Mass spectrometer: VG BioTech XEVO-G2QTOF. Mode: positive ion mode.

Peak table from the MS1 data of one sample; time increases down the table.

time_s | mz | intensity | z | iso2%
330 | 107.086 | 8.6e2 | - | -
330 | 575.279 | 8.1e2 | 1 | -
330 | 1348.601 | 6.9e2 | - | -
330 | 421.280 | 6.0e2 | - | -
330 | 1205.498 | 5.7e2 | - | -
330 | 367.124 | 5.1e2 | - | -
330 | 505.270 | 1.2e3 | - | -
330 | 706.368 | 7.3e2 | - | -
330 | 1031.495 | 6.7e2 | - | -
330 | 567.221 | 6.6e2 | 1 | -
330 | 1088.497 | 6.2e2 | - | -
330 | 768.401 | 5.7e2 | - | -
330 | 451.241 | 8.4e2 | - | -
330 | 529.178 | 6.0e2 | - | -
330 | 1041.532 | 8.2e2 | - | -
330 | 451.246 | 7.2e2 | - | -
330 | 1185.448 | 1.2e3 | - | -
330 | 126.100 | 1.0e3 | - | -
330 | 1162.483 | 5.9e2 | 2 | -
331 | 424.290 | 7.4e2 | - | -
331 | 273.219 | 5.1e2 | - | -
331 | 205.071 | 5.1e2 | - | -
331 | 707.348 | 1.2e3 | - | -
331 | 1267.628 | 8.8e2 | - | -
331 | 1152.961 | 6.9e2 | 2 | -
331 | 1269.621 | 5.8e2 | - | -
331 | 1143.468 | 5.0e2 | - | -
331 | 1193.585 | 6.1e2 | - | -
331 | 708.369 | 5.3e2 | - | -
331 | 1347.588 | 1.2e3 | - | -
331 | 1006.521 | 6.0e2 | 1 | -
331 | 567.207 | 6.7e2 | - | -
331 | 1369.600 | 5.2e2 | - | -
331 | 109.065 | 5.1e2 | - | -
331 | 1168.432 | 5.0e2 | 1 | -
331 | 450.234 | 1.4e3 | - | -
331 | 421.269 | 1.0e3 | - | -
331 | 1285.633 | 8.7e2 | 1 | 64
331 | 1042.544 | 6.2e2 | - | -
331 | 1107.507 | 1.1e3 | - | -
